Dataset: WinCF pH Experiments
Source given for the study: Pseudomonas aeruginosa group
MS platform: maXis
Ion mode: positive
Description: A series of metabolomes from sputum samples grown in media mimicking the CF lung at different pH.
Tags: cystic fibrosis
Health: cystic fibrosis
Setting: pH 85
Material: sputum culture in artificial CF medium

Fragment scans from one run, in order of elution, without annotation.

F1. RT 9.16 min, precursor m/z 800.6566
184.072:100 264.266:29 620.596:18 602.584:15 282.276:10 604.590:10 603.592:10 265.271:8 800.654:7 356.348:7 782.651:7 185.072:6 621.600:5 252.263:5 444.833:5 321.245:5 253.266:4 783.641:4 146.987:4 264.120:3 603.063:3 262.072:3 186.235:3 285.256:3 177.116:3 590.576:3 319.260:3 560.773:3 321.209:3 375.315:3 615.161:3 261.227:3 796.593:3 267.132:3 198.217:3 217.114:3

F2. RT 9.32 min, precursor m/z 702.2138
371.099:100 184.072:92 445.122:61 429.089:49 372.101:48 297.079:44 355.070:37 339.288:36 223.062:30 373.094:28 446.124:21 430.083:21 356.068:18 431.081:16 359.027:15 364.261:15 357.070:12 494.558:12 605.558:12 562.522:11 188.101:11 167.055:11 224.062:11 313.278:10 561.526:10 299.065:10 239.093:10 447.113:10 358.066:9 503.493:9 64.998:9 180.099:9 279.270:9 319.227:9 429.164:8 684.525:8

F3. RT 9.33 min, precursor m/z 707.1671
184.073:100 707.172:33 357.074:14 355.068:13 361.022:9 359.018:7 283.256:6 372.102:6 301.057:6 356.070:6 429.078:6 284.998:6 299.061:6 374.184:5 374.092:5 185.077:5 98.983:5 303.051:5 167.050:4 263.207:4 138.816:4 371.104:4 433.103:4 363.019:4 169.098:4 300.059:4 225.043:4 704.681:4 224.133:4 239.234:4 265.165:4 226.050:4 229.130:4 648.496:4 373.091:4 186.081:4

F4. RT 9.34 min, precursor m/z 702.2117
184.072:100 371.102:71 372.100:35 297.082:30 339.289:27 445.116:27 355.067:25 446.117:19 373.098:17 364.260:17 430.094:16 224.061:15 561.519:15 359.032:14 340.291:11 429.087:11 446.178:10 285.008:10 463.326:9 125.004:9 223.064:9 240.090:9 376.078:9 606.569:9 374.097:8 520.129:8 282.283:8 375.081:8 281.106:8 354.157:8 462.287:8 221.223:7 410.492:7 299.060:7 480.516:7 135.117:7

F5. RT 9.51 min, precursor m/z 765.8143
184.072:100 480.509:39 185.074:29 627.531:28 481.518:13 164.010:11 186.080:10 482.317:8 762.599:8 339.281:8 51.913:7 628.543:7 625.515:7 626.515:6 494.568:6 125.002:6 763.271:5 282.276:5 416.064:5 443.242:5 350.158:5 441.287:5 478.418:5 330.280:5 402.963:5 762.884:5 284.073:5 425.389:5 477.397:5 511.564:5 709.639:5 577.517:5 280.289:4 365.199:4 482.516:4 585.527:4

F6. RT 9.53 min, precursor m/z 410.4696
410.470:100 243.288:13 109.103:11 186.220:10 124.997:9 111.120:9 187.221:9 233.225:9 343.215:9 270.159:8 137.097:8 184.069:8 237.157:8 220.280:8 242.281:8 190.093:7 376.355:7 186.086:6 394.350:6 95.087:6 354.228:6 306.103:6 394.279:6 137.134:5 254.254:5 246.170:5 309.307:4 406.983:4 370.107:4 164.939:4 394.418:3 397.963:3

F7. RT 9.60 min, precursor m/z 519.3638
480.504:100 407.236:72 519.368:64 166.087:53 481.520:41 517.414:36 470.089:31 410.406:30 419.342:29 109.101:29 417.004:28 167.108:27 490.123:26 270.314:26 426.361:26 471.412:25 183.215:25 405.276:23 460.335:23 472.419:23 500.323:23 127.081:22 198.085:22 499.861:22 223.097:22 393.178:22 517.316:22 479.992:22 269.803:21 341.229:21 408.275:21 479.379:21 122.094:21 245.223:21 305.164:21 135.006:20

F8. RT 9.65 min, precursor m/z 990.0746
510.562:100 511.561:31 509.586:12 494.563:10 508.590:10 512.568:10 628.602:7 347.101:7 401.342:7 509.711:7 495.593:7 480.509:7 255.216:6 132.105:6 455.330:6 511.436:6 363.208:6 381.756:5 772.555:5 259.240:5 261.913:5 453.381:5 648.651:5 505.725:5 851.714:5 646.622:5 367.349:4 383.237:4 505.394:4 850.554:4 629.619:4 630.579:4 647.622:4 513.569:4 552.526:4 651.650:4

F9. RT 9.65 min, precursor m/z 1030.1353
494.565:100 495.571:70 496.568:17 175.107:14 520.511:10 535.456:10 371.249:9 548.414:8 207.125:8 540.539:8 204.797:7 366.158:7 489.219:7 236.173:7 489.413:7 508.545:7 550.374:7 551.382:7 758.608:7 618.605:6 183.132:6 391.189:6 494.806:6 547.379:6 481.517:6 266.163:6 411.484:6 497.546:6 779.095:6 762.497:6 782.571:6 338.193:5 549.431:5 294.943:5 714.521:5 184.080:5

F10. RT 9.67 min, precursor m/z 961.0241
480.513:100 482.527:27 481.516:24 494.573:7 483.400:6 483.528:6 429.186:5 390.359:5 485.388:5 293.801:4 209.109:4 904.730:4 478.359:4 264.269:4 233.222:4 497.551:4 454.500:4 481.284:4 500.375:4 783.650:4 479.394:4 783.550:4 477.138:3 616.604:3 617.206:3 520.589:3 378.369:3 399.095:3 480.435:3 499.335:3 537.596:3 725.549:3 265.253:3 475.286:3 484.530:3 117.091:3

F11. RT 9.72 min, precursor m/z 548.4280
282.278:100 548.425:45 282.312:26 283.277:23 419.223:22 215.186:19 127.106:18 395.374:16 240.910:15 499.427:14 131.090:14 221.871:14 295.196:13 137.876:13 363.182:13 220.124:12 510.478:12 327.297:12 493.572:12 333.276:12 530.380:12 546.419:12 284.267:11 546.613:11 272.288:11 386.316:11 224.204:11 420.227:11 341.109:11 280.297:10 124.090:10 172.084:10 401.413:10 294.278:10 500.414:10 334.176:9

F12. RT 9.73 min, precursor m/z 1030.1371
494.564:100 495.566:41 510.563:12 496.560:11 739.560:10 259.166:10 495.651:8 184.072:8 497.550:7 375.763:7 180.084:7 636.600:7 257.224:7 492.217:6 435.331:6 521.499:6 504.263:6 257.836:6 511.201:6 391.322:6 547.433:6 141.061:5 495.470:5 548.430:5 725.572:5 375.193:5 487.571:5 189.114:5 480.517:5 536.592:5 545.557:5 428.251:5 443.368:5 481.533:5 522.582:5 783.616:5

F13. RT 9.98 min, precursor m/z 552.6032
550.623:100 254.281:88 268.297:46 313.177:37 282.314:30 552.598:27 492.547:26 465.518:24 226.248:22 524.730:19 212.236:19 124.090:19 240.273:19 494.565:18 132.100:18 109.105:17 97.107:16 464.517:16 429.222:16 507.355:15 495.529:15 314.183:14 491.470:14 306.318:13 184.873:13 534.559:13 270.281:13 549.541:13 415.362:12 243.247:12 255.290:12 124.119:12 214.253:12 296.316:12 371.320:12 165.161:11

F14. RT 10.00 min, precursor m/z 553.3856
282.313:100 550.622:65 254.280:41 464.512:29 270.319:24 268.296:22 313.177:19 242.278:19 266.282:18 95.093:18 551.626:17 534.567:17 181.130:16 139.148:16 520.581:16 284.279:16 436.488:15 204.799:15 510.558:15 517.511:15 233.261:14 277.206:14 506.572:14 507.493:14 199.251:14 250.251:14 264.270:14 310.336:14 97.105:14 377.258:14 437.406:14 124.105:13 382.994:13 179.137:13 183.129:13 283.312:13

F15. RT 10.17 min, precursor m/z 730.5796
184.072:100 264.269:41 339.287:25 252.268:20 550.513:19 532.505:19 591.497:17 520.503:15 134.891:14 265.270:13 728.625:12 534.532:11 198.052:11 109.103:11 225.083:11 153.129:11 111.114:11 167.093:11 292.170:11 141.158:10 190.093:10 322.021:10 334.241:10 421.323:10 494.557:10 230.139:9 286.279:9 293.187:9 355.059:9 433.379:9 589.400:9 727.677:9 551.505:9 599.481:9 92.949:9 221.193:9

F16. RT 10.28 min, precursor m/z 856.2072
184.074:100 371.102:22 856.214:19 301.051:14 431.091:14 853.673:12 676.659:12 616.564:11 357.062:11 355.067:10 358.150:9 356.074:9 854.673:9 335.250:9 448.132:9 551.498:8 517.432:8 361.090:8 135.009:8 657.625:8 432.080:8 149.050:8 477.398:8 804.735:8 209.124:7 724.508:7 482.533:7 548.463:7 327.032:7 359.045:7 157.083:7 185.080:7 241.089:7 482.589:7 224.059:7 804.543:7

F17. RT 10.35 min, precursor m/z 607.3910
282.315:100 495.265:52 520.578:48 283.321:39 551.327:26 439.208:23 284.296:23 285.295:20 268.301:19 383.147:19 496.265:18 114.141:17 492.551:16 224.038:16 162.088:15 247.020:15 105.068:15 605.483:15 305.280:15 604.585:15 334.177:14 271.285:14 480.556:14 111.093:13 111.119:13 166.118:13 175.109:13 413.385:13 589.528:13 282.929:13 607.399:12 262.248:12 277.177:12 552.329:12 146.060:12 544.473:12

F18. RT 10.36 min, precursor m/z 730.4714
124.087:100 184.072:90 125.087:17 544.492:14 286.307:13 92.900:12 125.000:11 581.998:11 289.165:11 337.280:11 164.993:10 391.263:10 714.531:10 727.767:10 95.087:10 148.877:10 257.237:10 672.639:10 522.513:10 599.531:10 550.513:10 429.330:9 133.085:9 166.094:9 339.283:9 415.368:9 158.965:9 282.127:9 288.314:9 305.211:9 728.776:9 125.131:9 241.225:9 390.261:9 391.318:9 593.555:9

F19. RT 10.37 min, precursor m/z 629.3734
629.370:100 239.238:12 310.313:9 167.091:8 481.324:8 627.523:8 229.157:7 354.379:7 124.088:7 223.066:7 238.230:7 325.236:7 563.017:7 595.464:7 219.138:7 569.393:7 245.218:7 232.128:7 176.073:6 211.094:6 373.233:6 265.126:6 279.117:6 303.242:6 375.256:6 594.504:6 264.274:6 296.334:6 340.298:6 351.179:6 362.318:6 437.250:6 626.518:6 190.119:6 224.112:6 279.196:6

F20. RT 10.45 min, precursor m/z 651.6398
264.266:100 252.263:18 265.269:17 282.275:16 253.267:12 211.198:11 266.276:11 311.316:11 282.311:9 292.293:9 109.103:7 126.068:7 266.934:7 266.093:7 601.504:7 121.104:7 298.275:7 338.326:7 439.494:7 497.444:7 351.165:7 465.204:7 614.637:7 649.605:6 341.297:6 299.316:6 91.054:6 115.085:6 536.572:6 632.623:6 648.587:6 369.304:6 130.099:6 286.260:6 329.139:6 522.635:6

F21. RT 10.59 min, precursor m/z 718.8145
577.517:100 575.508:64 184.071:50 578.520:40 718.820:28 716.796:26 185.074:23 576.507:20 239.231:20 153.169:18 579.514:18 577.580:17 577.632:15 285.250:15 184.045:14 264.298:14 346.275:14 518.413:14 133.105:14 308.291:14 227.121:13 265.249:13 715.635:13 125.131:13 238.248:13 453.377:13 123.118:13 258.273:13 309.196:13 329.281:13 163.000:12 255.232:12 233.167:12 301.140:12 315.272:12 607.553:12

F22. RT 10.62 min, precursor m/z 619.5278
619.526:100 262.224:15 264.274:15 103.043:13 125.111:13 364.330:12 243.214:12 299.243:12 119.087:11 138.138:11 497.461:11 572.542:11 471.445:10 198.111:10 259.191:10 168.110:10 282.315:10 349.349:10 261.215:9 191.182:9 292.313:9 185.136:9 617.553:9 262.267:9 307.152:9 322.350:9 286.262:9 510.563:9 115.084:9 333.247:9 432.164:9 373.278:8 255.280:8 532.341:8 149.137:8 165.090:8

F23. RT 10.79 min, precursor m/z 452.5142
452.512:100 228.265:11 255.118:8 249.118:7 73.930:7 160.977:6 358.119:6 238.249:6 149.131:6 242.278:6 222.189:6 144.985:6 173.130:6 284.325:6 212.235:6 131.958:6 124.085:6 135.005:5 244.257:5 121.100:5 267.228:5 272.288:5 450.406:5 165.155:5 398.472:5 357.258:5 378.202:5 450.491:5 174.062:5 254.289:5 309.197:5 393.294:5 436.479:5 448.708:5 408.437:5 419.372:4

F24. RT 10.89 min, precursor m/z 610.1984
355.077:100 282.321:76 356.076:41 239.100:32 299.068:25 167.059:21 283.324:19 285.017:17 415.048:17 419.001:15 149.048:15 281.054:14 520.596:13 300.067:13 400.997:11 357.078:11 493.562:11 285.305:11 371.113:10 268.304:10 267.006:9 240.098:9 358.072:9 310.351:8 421.001:8 373.092:8 221.090:8 608.683:7 270.319:7 241.098:6 419.998:6 416.048:6 254.286:6 286.017:6 284.329:6 302.062:6

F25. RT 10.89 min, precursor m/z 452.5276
452.529:100 151.101:9 95.093:8 406.204:7 315.192:7 119.066:7 255.244:7 333.284:7 198.225:7 410.353:7 212.245:6 228.958:6 449.325:6 255.298:6 349.840:6 450.477:6 116.072:6 226.265:6 123.121:6 240.265:6 363.152:6 242.288:5 214.262:5 361.230:5 367.182:5 438.408:5 228.272:5 330.795:5 335.264:5 408.302:5 223.107:5 230.256:5 297.314:5 270.326:5 336.332:5 412.284:5

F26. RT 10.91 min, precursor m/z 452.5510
452.551:100 228.281:15 124.095:13 268.324:7 250.141:6 187.052:6 416.493:6 214.264:6 227.258:5 183.190:5 158.979:5 315.226:5 351.399:5 373.221:5 151.087:5 200.213:5 231.797:5 188.050:4 308.217:4 317.191:4 234.133:4 226.269:4 240.993:4 442.134:4 449.669:4 198.235:4 242.297:4 331.948:4 437.519:4 450.533:4 231.279:4 240.293:4 397.922:4 210.853:3 383.195:3 450.453:3

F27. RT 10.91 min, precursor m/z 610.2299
282.337:100 355.096:53 356.096:28 299.083:27 239.112:26 283.339:24 520.618:21 285.026:14 494.566:12 521.626:12 554.626:11 222.096:10 149.056:10 492.579:10 167.065:10 269.319:9 268.320:9 608.709:9 221.098:8 402.005:8 419.027:8 281.073:8 284.317:8 419.094:7 415.057:7 355.161:7 150.106:7 479.577:7 136.123:7 339.407:7 373.107:7 341.065:6 325.321:6 283.072:6 52.911:6 211.075:6

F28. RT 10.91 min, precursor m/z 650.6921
264.287:100 265.291:26 252.285:12 282.296:11 282.337:7 157.105:7 285.314:6 284.312:6 632.678:6 283.335:6 253.288:5 647.671:4 449.496:4 293.315:3 349.300:3 283.300:3 284.350:3 339.371:3 633.686:3 111.095:3 647.588:3 328.257:3 550.652:3 258.146:3 283.196:3 497.596:3 647.504:3 264.237:3 494.567:3 135.134:3 101.116:3 268.315:3 271.294:3 373.298:3 422.470:3 165.174:3

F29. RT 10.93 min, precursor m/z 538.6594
538.659:100 254.315:48 282.349:47 536.676:30 264.299:25 283.352:14 252.298:13 255.322:12 268.334:11 494.584:9 265.304:9 296.368:8 282.309:8 240.297:7 520.641:7 123.132:6 284.326:6 253.304:6 280.332:6 495.593:6 269.335:5 287.351:5 424.494:5 512.993:5 286.342:5 521.646:5 256.295:4 141.122:4 482.585:4 496.261:4 123.061:4 138.957:4 239.268:4 405.412:4 492.799:4 183.058:4

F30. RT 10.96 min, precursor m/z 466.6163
244.305:100 111.098:59 400.310:42 287.231:37 272.342:35 425.524:35 245.308:34 464.331:32 355.306:31 238.205:30 285.197:30 256.164:28 270.116:27 104.994:26 363.397:26 269.295:26 138.134:25 233.254:25 409.470:25 454.652:25 418.335:24 179.212:23 245.258:21 463.383:19 319.227:18 135.025:18 464.501:18

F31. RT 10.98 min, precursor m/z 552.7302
550.755:100 270.339:53 311.362:46 532.659:36 492.666:33 533.675:22 510.673:21 125.955:21 147.085:21 112.032:19 151.110:19 167.142:19 550.596:18 115.100:18 342.911:17 161.169:17 534.682:16 284.356:16 249.312:15 282.274:15 75.102:15 323.377:15 269.206:15 258.326:14 286.330:14 550.837:14 443.767:14

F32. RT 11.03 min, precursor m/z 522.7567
522.756:100 127.963:3 259.783:3 520.731:3 187.089:3 487.518:3 121.147:3 395.662:3 253.816:3 258.234:2 276.095:2 490.345:2 217.184:2 95.116:2 295.946:2 165.212:2 203.238:2 344.899:2 454.656:2 506.684:2 516.907:2 123.156:2 194.223:2 309.186:2 456.960:2 518.123:2

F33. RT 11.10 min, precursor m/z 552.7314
550.753:100 311.364:78 550.691:34 520.699:27 494.697:26 493.661:25 533.671:22 532.657:22 107.114:18 234.063:17 99.006:16 99.105:16 480.541:16 437.318:16 534.679:16 282.335:15 466.671:15 470.945:15 258.305:14 413.194:14 493.408:14 107.992:14 209.163:14

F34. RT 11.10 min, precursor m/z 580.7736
492.666:100 510.678:49 482.679:30 284.352:29 580.780:28 493.661:25 282.319:24 114.152:24 494.703:24 338.421:23 264.328:22 328.331:22 425.377:22 203.186:21 523.688:20 162.085:19 268.852:19 522.679:19 511.720:19 210.154:18 516.611:18 313.361:18 310.381:17 318.212:17 520.708:17 578.599:17 249.201:17 512.692:17 281.224:16 328.298:16 524.683:16

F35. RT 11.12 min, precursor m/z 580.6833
282.335:100 254.303:87 283.340:34 255.307:20 492.587:20 492.652:17 578.582:13 268.322:12 493.596:11 182.182:10 577.561:10 177.231:10 165.106:9 494.582:9 252.298:9 580.680:9 301.172:9 56.018:8 202.111:8 95.984:8 219.936:8 512.613:8 534.647:8 240.284:8 162.121:7 264.070:7 524.619:7 464.554:7 510.676:7 133.098:7 241.967:7 270.328:7 256.285:7 356.434:7 469.232:7 338.355:7

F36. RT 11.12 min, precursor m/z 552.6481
254.304:100 282.337:83 464.555:53 550.669:41 311.316:33 492.586:32 255.307:32 283.287:26 268.323:25 284.317:23 465.556:20 550.621:18 226.271:18 207.190:18 552.644:16 532.588:16 482.562:14 493.590:14 494.575:13 550.799:13 533.583:13 310.337:12 57.061:12 270.303:12 506.599:12 270.337:11 258.291:11 271.304:11 283.341:11 266.305:11 97.109:10 142.180:10 153.147:10 163.208:10 520.738:10 550.342:10

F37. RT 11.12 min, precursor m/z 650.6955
264.289:100 282.338:24 265.291:23 282.298:21 283.300:13 202.940:10 520.623:10 252.287:9 175.784:9 320.319:9 286.327:8 285.317:8 241.105:8 648.629:8 615.645:8 351.233:7 632.684:7 450.497:7 216.749:7 388.303:7 261.193:7 377.243:7 254.303:7 190.117:7 329.268:7 633.680:7 137.079:7 424.227:7 130.170:6 135.015:6 383.313:6 191.160:6 269.275:6 351.307:6 648.527:6 648.791:6

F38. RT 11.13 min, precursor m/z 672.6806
672.680:100 476.407:9 372.079:9 294.973:9 670.478:9 256.286:8 96.931:8 359.251:8 623.577:8 130.110:8 427.385:7 441.280:7 318.316:7 522.717:7 283.313:7 472.173:7 487.452:7 176.061:7 377.336:7 411.895:7 538.621:7 445.465:6 124.096:6 164.022:6 319.317:6 206.910:6 560.544:6 111.125:6 321.131:6 120.973:6 293.238:5 313.300:5 605.605:5 423.474:5 563.529:5 607.362:5

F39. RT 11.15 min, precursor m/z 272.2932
230.138:100 172.082:24 231.145:20 231.164:19 192.161:15 190.101:15 148.086:14 212.130:13 124.086:13 150.107:13 187.788:13 256.272:13 232.146:12 149.068:12 243.152:12 189.113:12 241.055:11 254.287:11 185.090:11 214.101:11 95.087:10 202.143:10 119.089:10 159.068:10 145.101:10 163.099:9 193.063:9 169.065:9 125.098:8 187.097:8 210.082:7 215.096:7 176.971:5

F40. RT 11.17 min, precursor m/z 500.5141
500.515:100 244.265:32 497.537:27 273.295:21 272.298:19 479.529:19 278.203:16 286.311:16 254.298:15 233.036:14 341.192:13 189.163:13 214.024:13 255.282:13 287.277:13 498.510:13 245.259:12 498.658:12 261.178:12 446.961:12 457.168:12 292.065:11 123.084:11 217.062:11 327.203:11 377.169:11 498.467:11 249.180:11 283.308:11 385.277:11 414.184:11 149.129:10 148.940:10 307.203:10 315.222:10 254.248:10
